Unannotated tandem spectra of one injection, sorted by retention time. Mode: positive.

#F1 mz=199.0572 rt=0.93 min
194.9433 <0.08>; 176.9802 <0.50>; 100.0757 <0.47>; 84.9596 <0.27>; 74.0966 <1.00>

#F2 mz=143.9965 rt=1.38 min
135.0075 <0.01>; 125.9858 <0.02>; 122.0191 <0.64>; 121.9662 <0.02>; 120.9805 <0.04>; 120.0234 <0.20>; 102.9704 <0.12>; 101.0946 <0.01>; 97.9915 <0.01>; 97.0075 <0.07>; 84.9597 <1.00>; 71.9521 <0.01>; 56.9651 <0.02>

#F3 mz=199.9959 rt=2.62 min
199.9961 <0.54>; 194.9431 <0.12>; 176.9799 <0.67>; 140.0584 <0.06>; 102.0983 <0.07>; 100.0757 <0.26>; 74.0966 <1.00>

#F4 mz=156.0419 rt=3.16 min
156.0419 <1.00>; 133.9741 <0.03>; 132.9771 <0.02>; 131.9743 <0.15>; 130.0627 <0.07>; 115.9637 <0.07>; 114.9653 <0.03>; 113.9635 <0.33>; 112.0519 <0.01>; 90.9475 <0.06>; 74.9376 <0.02>; 74.0966 <0.19>; 73.9378 <0.01>; 72.9373 <0.22>; 69.0478 <0.01>

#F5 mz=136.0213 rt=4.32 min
136.0213 <1.00>; 109.0761 <0.04>; 107.0851 <0.03>; 91.0541 <0.05>

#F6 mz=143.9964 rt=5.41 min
140.0295 <0.03>; 134.0120 <0.03>; 122.0190 <1.00>; 121.9660 <0.27>; 120.9808 <0.04>; 120.9646 <0.05>; 120.0234 <0.21>; 116.9716 <0.02>; 116.0018 <0.01>; 104.0084 <0.03>; 103.9553 <0.03>; 102.9702 <0.11>; 102.0126 <0.02>; 97.0075 <0.11>; 88.0231 <0.10>; 84.9597 <0.77>; 79.0180 <0.20>; 78.9971 <0.03>; 71.9521 <0.02>; 70.0128 <0.03>; 62.9294 <0.04>; 56.9652 <0.03>

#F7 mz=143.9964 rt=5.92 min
140.0296 <0.02>; 125.9852 <0.01>; 122.0190 <1.00>; 121.9659 <0.77>; 120.9806 <0.03>; 120.9647 <0.11>; 120.0235 <0.17>; 116.9716 <0.06>; 116.0011 <0.01>; 104.0081 <0.02>; 103.9552 <0.10>; 102.9701 <0.13>; 101.9496 <0.01>; 97.9909 <0.01>; 97.0075 <0.07>; 88.0231 <0.10>; 84.9596 <0.97>; 79.0179 <0.25>; 78.9973 <0.01>; 71.9519 <0.01>; 70.0127 <0.07>; 62.9294 <0.13>; 61.9283 <0.01>; 60.9869 <0.01>; 56.9652 <0.04>

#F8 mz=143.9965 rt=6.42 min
140.0296 <0.02>; 134.0124 <0.04>; 122.0190 <0.74>; 121.9660 <1.00>; 120.9805 <0.05>; 120.9645 <0.09>; 120.0233 <0.10>; 116.9718 <0.05>; 116.0015 <0.02>; 104.0084 <0.02>; 103.9555 <0.10>; 102.9702 <0.11>; 101.9497 <0.01>; 97.0075 <0.06>; 88.0231 <0.16>; 84.9597 <0.92>; 80.0813 <0.01>; 79.0179 <0.36>; 71.9525 <0.01>; 70.0127 <0.07>; 62.9294 <0.17>; 56.9652 <0.05>

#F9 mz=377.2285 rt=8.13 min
260.9725 <0.03>; 156.1381 <0.69>; 100.0757 <0.12>; 57.0703 <1.00>

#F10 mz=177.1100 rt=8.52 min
177.1134 <1.00>; 160.0876 <0.05>; 153.9797 <0.07>; 153.9368 <0.66>; 150.1028 <0.08>; 136.0870 <0.23>; 135.9260 <0.27>; 135.0656 <0.05>; 125.9793 <0.06>; 119.0490 <0.23>; 94.9000 <0.11>; 88.0215 <0.09>; 79.0763 <0.05>; 58.0657 <0.09>; 51.0620 <0.04>

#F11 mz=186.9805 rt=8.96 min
122.9641 <0.12>; 88.0216 <1.00>; 83.0856 <0.14>; 64.9835 <0.05>

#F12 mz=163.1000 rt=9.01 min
163.0975 <0.57>; 147.0911 <0.01>; 146.0711 <0.01>; 136.0867 <0.03>; 133.9531 <0.03>; 131.9741 <0.36>; 123.0786 <0.01>; 122.0706 <0.03>; 121.0754 <0.01>; 113.9636 <1.00>; 112.9667 <0.01>; 107.9501 <0.01>; 99.9475 <0.01>; 90.9476 <0.09>; 72.9373 <0.28>; 71.9294 <0.05>; 55.9349 <0.02>

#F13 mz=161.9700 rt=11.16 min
121.0754 <1.00>

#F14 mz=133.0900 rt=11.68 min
123.9643 <0.51>; 118.9670 <0.05>; 98.0069 <0.10>; 90.0004 <0.07>; 89.0596 <1.00>; 89.0019 <0.25>; 64.9275 <0.65>; 59.9308 <0.04>

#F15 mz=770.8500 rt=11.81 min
531.2604 <0.04>; 362.9241 <0.07>; 301.9591 <0.03>; 294.9384 <0.06>; 226.9513 <1.00>; 158.9639 <0.68>; 146.9565 <0.03>; 95.0854 <0.03>; 90.9765 <0.82>; 67.0547 <0.03>

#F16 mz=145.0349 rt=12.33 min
145.0351 <0.02>; 140.0294 <0.02>; 122.0190 <1.00>; 121.9660 <0.38>; 118.9673 <0.01>; 104.0086 <0.04>; 103.9554 <0.05>; 97.0075 <0.05>; 84.9596 <0.11>; 78.9969 <0.01>; 62.9294 <0.06>; 55.9347 <0.01>

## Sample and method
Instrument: Q Exactive
Run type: blank
Title: ABX 3D Mouse Plates 22-28
